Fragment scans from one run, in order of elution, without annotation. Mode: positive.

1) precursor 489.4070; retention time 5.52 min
59.0614 86
429.3101 49
429.3612 12
431.3575 49
487.8505 13
489.4032 999

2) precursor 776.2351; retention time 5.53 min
147.0650 9
207.0302 16
221.0844 13
223.0628 58
266.9979 55
281.0500 153
297.0811 65
341.0165 139
355.0700 364
371.1008 419
389.1108 30
415.0353 27
429.0880 215
445.1194 247
503.1053 173
519.1384 53
725.1660 13
741.1924 200
776.2328 999

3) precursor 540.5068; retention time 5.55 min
59.0628 121
134.1000 12
149.0218 25
464.4192 11
464.4398 44
473.4214 44
523.4576 123
540.5101 999

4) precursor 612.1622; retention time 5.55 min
190.9946 32
207.0318 111
223.0675 297
248.9879 25
265.0237 25
281.0486 731
297.0815 264
299.0515 81
324.9881 28
355.0717 904
355.0978 81
371.0970 201
371.1108 30
373.0786 45
415.0288 32
539.3110 163
595.1453 585
612.1667 999

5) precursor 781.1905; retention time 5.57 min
124.9977 22
184.0723 578
185.0734 39
283.0425 17
355.0686 19
356.0755 17
358.0722 18
373.0993 28
374.0970 25
450.1205 17
711.5675 16
746.1846 45
779.0642 20
781.1945 999

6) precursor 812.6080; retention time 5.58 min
184.0732 184
711.5605 37
753.4495 91
754.5411 805
794.6021 219
812.5991 999

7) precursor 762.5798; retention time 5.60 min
184.0719 159
219.1794 18
310.3126 24
311.3169 21
337.2830 19
413.2668 21
621.4851 392
704.5247 574
711.5482 23
723.5565 14
724.5317 18
745.4567 42
745.5271 34
745.5611 44
762.5718 999

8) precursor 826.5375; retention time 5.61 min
184.0728 55
643.4744 87
767.4618 107
808.5829 313
826.5439 999

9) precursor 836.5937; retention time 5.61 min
165.0921 28
184.0728 134
429.3763 67
778.5384 999
818.6019 112
836.5999 560

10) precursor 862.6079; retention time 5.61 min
184.0731 82
802.5383 26
804.5535 999
844.6182 22
845.4767 22
845.5773 28
862.6101 367

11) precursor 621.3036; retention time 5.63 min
223.0538 205
241.0625 56
243.1807 38
271.1997 272
279.1211 309
335.1697 44
335.1768 89
397.0520 109
453.1012 26
453.1305 258
509.1846 999
565.2383 475
565.2752 29
619.3455 30

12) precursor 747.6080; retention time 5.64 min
184.0736 302
465.3398 13
689.5618 501
729.5876 38
747.6046 999

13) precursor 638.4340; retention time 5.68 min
88.1130 167
271.2049 22
335.1733 57
453.1123 24
509.1871 192
565.2410 86
565.2633 52
621.3066 999
638.4298 990

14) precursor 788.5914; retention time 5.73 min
184.0725 121
730.5377 999
788.5916 328

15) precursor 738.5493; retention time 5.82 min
184.0733 26
311.2581 8
554.4930 18
555.4954 64
597.4893 181
678.4880 18
679.4875 131
738.5539 999

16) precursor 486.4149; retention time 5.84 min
57.0746 61
59.0633 35
71.0882 86
85.1021 81
99.1174 40
101.0236 59
127.1451 71
141.1699 96
155.1740 34
169.2055 70
183.2107 115
197.2222 38
199.0951 193
211.2404 39
253.2882 447
353.3033 405
353.3441 51
433.3865 56
451.4036 38
451.4456 76
469.3854 999
486.4218 852

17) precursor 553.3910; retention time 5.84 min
313.1684 23
313.1819 169
553.3940 999

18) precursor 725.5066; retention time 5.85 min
542.4913 539
666.4840 999
723.2438 21

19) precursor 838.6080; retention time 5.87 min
184.0726 103
780.5545 999
838.6085 250

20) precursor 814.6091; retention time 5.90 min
184.0719 129
756.5564 999
814.6036 254

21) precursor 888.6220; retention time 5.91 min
184.0711 39
341.3070 29
342.3073 43
627.5333 158
628.5355 999
830.5650 582

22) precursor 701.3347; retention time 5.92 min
184.0751 999
685.5488 215

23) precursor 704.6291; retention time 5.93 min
86.0976 32
125.0001 84
184.0730 999
184.9610 36
185.0755 454
686.5690 199
702.3353 93

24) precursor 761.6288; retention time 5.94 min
184.0731 218
703.5758 999
761.6191 205

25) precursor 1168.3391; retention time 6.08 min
621.4652 19
666.4736 26
667.4751 20
692.5154 28
693.4847 15
706.4969 21
725.5544 160
726.5569 48
743.4531 13
745.5010 18
746.4944 15
751.5643 244
751.6272 13
752.5772 128
753.5816 15
766.5263 24
770.4828 15
778.5355 76
802.5375 85
803.5199 17
803.5617 15
803.5907 22
804.5500 197
805.5585 54
828.5480 116
829.5417 43
829.5778 29
1168.3271 999

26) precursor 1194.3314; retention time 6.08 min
621.4850 19
725.5454 26
726.5539 11
745.4691 12
751.5623 66
752.5538 11
752.5773 13
752.6126 15
766.5469 12
769.4803 9
778.4929 9
778.5396 121
779.5342 11
779.5792 12
799.5909 11
802.5352 128
802.5811 23
803.5320 16
804.5548 356
805.5118 14
805.5461 40
805.5906 9
806.5408 17
828.5533 144
829.5349 11
829.5764 18
854.5468 20
1194.3234 999

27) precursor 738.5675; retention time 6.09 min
184.0701 41
313.2743 74
542.4930 43
555.4700 35
568.5250 43
597.4884 999
666.4697 61
666.5013 38
679.4644 53
692.4954 98
725.5645 359
726.5670 33

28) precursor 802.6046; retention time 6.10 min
184.0731 166
219.1732 78
220.1780 42
619.4740 315
743.4655 342
744.5557 999
784.5815 21

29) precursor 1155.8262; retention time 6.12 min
568.5162 7
692.5077 67
693.4942 23
725.5433 114
725.5749 23
726.5631 31
735.5865 8
751.5515 47
751.5854 283
752.5494 59
752.5697 16
752.5873 55
778.5231 39
778.5506 68
804.5312 31
804.5559 32
804.5833 73
828.5364 25
829.5555 16
1155.8362 999

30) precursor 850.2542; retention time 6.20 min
207.0312 9
221.0827 12
223.0624 32
266.9984 31
281.0512 77
297.0814 32
341.0182 86
355.0690 354
371.1008 303
389.1119 7
415.0328 13
429.0880 123
445.1182 178
463.1310 7
503.1069 48
519.1378 29
577.1280 29
815.2158 144
850.2507 999

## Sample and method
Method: positive mode QTOF
Run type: pooled QC
Project: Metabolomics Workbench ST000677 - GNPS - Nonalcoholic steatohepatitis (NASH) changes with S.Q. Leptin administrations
